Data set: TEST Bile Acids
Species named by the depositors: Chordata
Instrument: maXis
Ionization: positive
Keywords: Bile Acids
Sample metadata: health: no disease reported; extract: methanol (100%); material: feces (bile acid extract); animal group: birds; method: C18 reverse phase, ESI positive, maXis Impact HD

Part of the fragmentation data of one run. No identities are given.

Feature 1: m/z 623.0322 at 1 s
289.9426 46
331.9544 80
351.9579 63
393.9705 189
413.9770 116
415.9721 115
455.9865 163
457.9813 48
475.9929 195
477.9896 330
540.0065 929
541.0078 113
558.0160 311
559.0207 44
623.0323 999

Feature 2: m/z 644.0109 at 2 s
390.8815 46
393.9710 50
413.9919 51
448.8514 52
519.9987 49
582.0160 119
602.0221 447
603.0369 154
637.9758 54
644.0095 999

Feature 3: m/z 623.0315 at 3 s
269.9358 44
289.9440 63
291.9379 39
331.9535 107
333.9507 43
351.9593 81
393.9707 201
413.9763 127
415.9712 133
455.9868 185
457.9825 69
475.9936 217
477.9896 339
540.0059 958
541.0098 108
558.0166 344
559.0191 48
623.0320 999

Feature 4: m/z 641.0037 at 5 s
582.0308 123
599.6223 117
602.0231 999
603.0258 328
637.9630 114

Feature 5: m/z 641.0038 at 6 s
319.0081 93
410.9573 78
582.0146 104
602.0220 999
603.0219 123
641.0054 185

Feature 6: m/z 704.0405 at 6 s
602.0223 323
603.0256 71
639.9619 57
644.0117 999
645.0194 138
665.9719 50
685.9967 114

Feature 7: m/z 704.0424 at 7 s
393.9789 80
441.9034 52
445.8730 57
602.0189 356
603.0149 88
622.0266 79
644.0117 999
645.0078 242
646.0117 98
649.4942 64
685.9873 57

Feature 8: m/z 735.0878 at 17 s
114.0670 999
115.0690 66
116.0703 275
192.0241 32
242.0207 24
477.9975 37
540.0059 34
558.0411 27
622.0291 911
623.0316 73
644.0098 21
669.7917 21

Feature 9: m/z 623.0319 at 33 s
287.9476 39
289.9438 62
291.9377 36
331.9539 76
351.9596 70
353.9555 41
393.9701 190
413.9769 110
415.9713 121
455.9867 168
457.9826 56
475.9928 204
477.9902 336
478.9916 40
540.0059 873
541.0084 101
558.0178 311
623.0316 999

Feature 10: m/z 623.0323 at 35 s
289.9440 56
331.9545 93
351.9585 71
353.9547 42
393.9699 173
395.9671 36
413.9778 112
415.9737 91
455.9868 171
457.9859 49
475.9929 193
477.9894 329
478.9872 43
540.0057 876
541.0089 108
558.0164 279
623.0313 999

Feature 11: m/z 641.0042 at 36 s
539.9951 81
583.0421 77
602.0234 999
603.0223 122
641.0107 176

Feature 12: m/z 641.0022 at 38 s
435.9704 129
443.1421 148
602.0234 999
637.9507 120
640.9960 445

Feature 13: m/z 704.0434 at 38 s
268.9933 39
602.0162 180
622.0302 48
644.0085 999
645.0002 143
657.9568 38

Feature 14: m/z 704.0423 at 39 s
602.0159 128
644.0141 999
645.0114 204
646.0276 48
685.9838 66

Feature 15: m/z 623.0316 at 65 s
269.9366 40
289.9434 51
331.9540 91
351.9583 64
393.9709 182
395.9653 40
413.9763 116
415.9738 132
455.9883 181
457.9838 70
475.9942 187
477.9889 363
478.9894 47
540.0067 963
541.0065 120
558.0162 294
623.0323 999

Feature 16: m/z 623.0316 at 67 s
289.9424 50
331.9543 85
351.9609 80
353.9558 46
393.9704 184
413.9747 119
415.9710 115
455.9873 175
457.9832 53
475.9917 209
477.9889 352
478.9877 48
540.0055 916
541.0105 95
558.0181 298
623.0320 999

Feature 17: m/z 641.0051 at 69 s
602.0195 999

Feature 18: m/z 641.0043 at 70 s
414.9930 112
518.0052 159
540.0024 177
602.0239 999
641.0006 183

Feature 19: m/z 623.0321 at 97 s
269.9397 40
289.9424 62
331.9532 108
351.9595 74
353.9571 41
393.9701 184
413.9769 131
415.9710 129
455.9879 154
457.9839 61
475.9936 184
477.9895 362
478.9843 43
540.0063 962
541.0098 129
558.0168 354
623.0325 999

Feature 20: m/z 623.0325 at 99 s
269.9378 45
287.9475 44
289.9424 43
331.9539 94
351.9600 84
353.9535 57
393.9712 176
413.9764 143
415.9727 135
455.9876 204
457.9816 52
475.9940 224
477.9898 364
478.9912 42
540.0063 892
541.0089 120
558.0164 292
623.0330 999

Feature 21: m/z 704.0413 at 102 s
111.0748 50
457.9632 45
602.0219 215
644.0093 999
645.0128 110
685.9680 49

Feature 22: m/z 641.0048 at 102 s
310.9954 176
539.9998 141
602.0217 999
640.9987 496

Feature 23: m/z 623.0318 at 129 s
287.9469 38
289.9438 45
331.9539 90
351.9597 78
393.9706 170
413.9754 107
415.9725 112
455.9877 155
457.9836 57
475.9927 179
477.9886 326
478.9892 41
540.0060 863
541.0103 86
558.0158 292
559.0216 39
623.0311 999

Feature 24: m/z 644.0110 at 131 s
304.8238 53
455.9859 56
518.0051 67
537.7260 53
582.0151 79
592.0046 56
602.0236 367
644.0118 999

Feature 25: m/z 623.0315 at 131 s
287.9477 42
289.9446 54
290.9268 38
291.9403 39
331.9529 107
351.9605 70
353.9563 48
393.9698 199
413.9742 134
415.9719 115
455.9878 162
457.9834 60
475.9927 213
477.9892 350
540.0060 925
541.0090 104
558.0165 300
623.0316 999

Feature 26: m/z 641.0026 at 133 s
250.9816 122
561.9952 125
582.0138 127
602.0204 999
603.0328 163
622.0352 115
641.0001 473

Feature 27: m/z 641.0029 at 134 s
158.0447 89
582.0090 133
602.0264 999
603.0269 200

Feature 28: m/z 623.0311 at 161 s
287.9483 40
289.9432 66
331.9525 122
351.9611 80
353.9566 60
373.9639 45
393.9692 215
413.9772 145
415.9710 153
455.9883 196
457.9828 64
475.9940 217
477.9886 376
478.9872 42
540.0056 968
541.0095 107
558.0155 319
623.0317 999

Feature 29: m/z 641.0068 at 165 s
125.9433 97
357.0316 93
475.9790 125
519.9875 94
540.0249 104
602.0289 999
603.0378 208
623.0355 93

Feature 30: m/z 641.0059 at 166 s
571.0282 94
582.0381 118
602.0237 999
622.0153 193

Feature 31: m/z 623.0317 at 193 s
289.9426 44
331.9538 74
351.9596 57
393.9713 175
413.9753 98
415.9733 108
455.9874 148
457.9848 63
475.9941 150
477.9892 345
478.9855 38
540.0064 875
541.0090 108
558.0170 265
559.0244 42
623.0324 999

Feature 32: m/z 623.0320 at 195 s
289.9429 50
291.9391 42
331.9539 99
351.9592 69
393.9698 204
413.9771 121
415.9710 127
455.9873 168
457.9830 48
475.9927 195
477.9895 337
478.9868 37
540.0056 941
541.0090 117
558.0168 308
559.0178 38
623.0318 999

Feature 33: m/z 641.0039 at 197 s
97.9927 92
306.1067 89
384.9329 89
455.9810 91
538.0061 101
540.0121 113
602.0225 999
603.0289 253
622.0443 147
641.0092 156

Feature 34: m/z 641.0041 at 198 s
269.2251 68
373.9539 90
396.1519 114
415.9735 68
602.0220 999
603.0266 236
641.0029 163

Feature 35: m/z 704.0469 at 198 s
205.0324 49
273.0785 49
362.7642 57
495.7082 51
602.0212 110
622.0389 55
626.1656 48
644.0165 999
644.9931 155

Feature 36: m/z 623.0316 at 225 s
287.9477 40
289.9434 48
331.9518 100
351.9604 77
353.9547 48
393.9700 186
413.9766 112
415.9713 112
455.9861 168
457.9859 46
475.9941 188
477.9892 369
478.9893 48
540.0059 942
541.0067 116
558.0156 286
623.0320 999

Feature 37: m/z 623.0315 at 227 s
287.9474 39
289.9432 64
329.9596 37
331.9548 93
351.9603 64
393.9691 185
413.9776 117
415.9717 112
455.9867 170
457.9818 63
475.9940 190
477.9890 307
540.0068 945
541.0087 99
558.0161 257
559.0186 42
623.0325 999

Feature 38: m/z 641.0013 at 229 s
201.0369 100
274.9052 109
373.2093 124
421.8406 118
602.0194 999
603.0198 302
641.0039 233

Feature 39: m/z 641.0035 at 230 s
533.3452 122
540.0042 94
542.0225 95
582.0067 117
590.7299 99
602.0262 999
603.0194 91
604.0385 131
633.4712 115

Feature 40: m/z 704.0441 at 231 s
245.9037 49
296.9341 48
602.0204 85
644.0118 999
645.0089 127
702.5327 121

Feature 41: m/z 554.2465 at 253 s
148.0048 42
163.9845 11
253.1974 9
395.2575 22
413.2622 12
484.2495 23
500.2145 15
502.2537 14
503.2661 10
516.1871 14
518.2209 21
520.2599 9
534.2034 10
536.2326 122
537.2364 34
538.2180 11
538.3003 10
554.2449 999

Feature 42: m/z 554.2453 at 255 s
148.0038 45
159.1164 18
161.1312 13
257.0916 12
377.2313 17
484.2496 42
500.2166 40
501.2108 13
502.2603 17
503.2522 16
516.1884 20
518.2218 54
519.2295 25
534.1884 35
536.2325 125
537.2355 23
552.2220 15
554.2438 999

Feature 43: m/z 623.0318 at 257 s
289.9423 62
291.9384 37
331.9526 113
351.9594 63
353.9541 44
393.9706 191
395.9650 40
413.9781 128
415.9714 127
455.9866 174
457.9852 56
475.9936 200
477.9887 359
478.9911 39
540.0063 938
541.0082 114
558.0173 319
623.0320 999

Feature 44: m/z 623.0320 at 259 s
289.9419 60
331.9536 113
333.9496 41
351.9581 72
353.9551 44
373.9636 41
393.9710 236
413.9771 154
415.9733 147
455.9871 199
457.9816 61
475.9935 257
477.9888 398
478.9887 52
540.0058 999
541.0106 106
558.0175 319
623.0325 987

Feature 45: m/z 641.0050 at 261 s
229.1266 85
238.1365 83
538.7587 82
540.0090 106
559.1802 89
587.2567 97
602.0217 999
603.0384 274
641.0076 98

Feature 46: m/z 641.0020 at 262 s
522.2662 165
582.0102 145
602.0275 999
622.0267 127
641.0032 327

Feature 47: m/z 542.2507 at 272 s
140.0685 125
355.0391 127
502.2286 121
503.2505 129
504.2405 274
508.2440 167
521.2152 150
522.2532 176
523.2339 205
526.2549 138
527.2572 199
538.2531 258
539.2500 729
540.2511 738
542.2526 999

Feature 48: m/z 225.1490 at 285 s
115.9808 40
116.0036 54
121.1006 49
135.0552 41
135.0772 51
137.0536 41
137.9822 40
143.1202 46
155.9771 105
156.9898 63
177.0898 113
195.0993 95
207.1323 41
209.0257 56
210.1200 126
211.1359 41
225.1483 999

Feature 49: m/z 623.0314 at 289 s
289.9431 78
331.9534 112
351.9603 91
373.9641 45
393.9695 234
395.9663 46
413.9770 144
415.9724 131
455.9861 201
457.9838 68
475.9931 244
477.9893 413
478.9856 54
540.0059 999
541.0095 115
558.0159 335
559.0197 43
623.0313 943

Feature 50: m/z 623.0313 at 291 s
289.9427 79
290.9276 47
331.9538 112
351.9592 79
353.9581 50
393.9697 222
395.9653 47
413.9759 127
415.9720 132
455.9870 187
457.9810 62
475.9925 217
477.9885 384
478.9865 51
540.0065 999
541.0080 119
558.0168 330
623.0322 939

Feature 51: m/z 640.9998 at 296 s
164.9828 137
361.1254 116
388.9078 120
477.9969 139
602.0222 999

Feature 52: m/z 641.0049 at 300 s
124.0782 138
160.1075 146
179.1069 160
393.9701 142
409.1036 135
437.0099 138
602.0224 999
603.0336 282
640.9990 135

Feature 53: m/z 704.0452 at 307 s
169.9927 53
274.9369 83
322.8561 59
323.0721 53
348.9873 60
591.1525 56
644.0116 999
645.0108 115

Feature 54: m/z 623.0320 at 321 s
287.9450 42
289.9436 73
290.9285 40
329.9590 46
331.9542 126
351.9582 85
353.9550 45
393.9706 218
413.9758 158
415.9724 128
455.9860 218
457.9835 69
475.9940 228
477.9890 390
540.0069 999
541.0087 121
558.0161 337
623.0325 971

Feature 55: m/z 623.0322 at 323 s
287.9486 41
289.9439 71
329.9577 39
331.9523 115
333.9483 40
351.9602 89
353.9562 44
393.9705 231
413.9773 137
415.9719 118
455.9858 206
457.9830 67
475.9932 225
477.9881 396
540.0060 999
541.0099 107
558.0168 331
623.0317 920

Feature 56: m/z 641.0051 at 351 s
251.9273 315
290.9845 298
404.1313 307
459.2494 372
494.0054 311
602.0181 999

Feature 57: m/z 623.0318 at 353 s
287.9462 41
289.9418 57
331.9535 123
351.9597 78
353.9561 43
393.9698 193
395.9684 45
413.9770 132
415.9730 134
455.9872 169
457.9824 67
475.9935 211
477.9888 351
478.9890 43
540.0062 985
541.0107 122
558.0173 337
623.0305 999

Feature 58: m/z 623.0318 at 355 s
287.9462 50
289.9431 81
291.9385 44
331.9541 138
351.9597 87
353.9550 50
393.9714 217
413.9784 152
415.9725 160
455.9875 221
457.9821 60
475.9934 235
477.9891 416
478.9869 45
540.0066 999
541.0095 112
558.0171 374
623.0323 991

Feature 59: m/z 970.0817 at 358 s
230.1440 34
349.0623 999
350.0621 303
367.0666 45
644.0144 325

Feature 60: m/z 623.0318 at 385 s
289.9427 58
331.9547 115
333.9503 51
351.9601 81
373.9643 48
393.9703 204
395.9669 44
413.9773 132
415.9727 121
455.9881 183
457.9809 72
475.9935 239
477.9898 399
478.9870 45
540.0059 999
541.0085 114
558.0167 321
623.0311 973
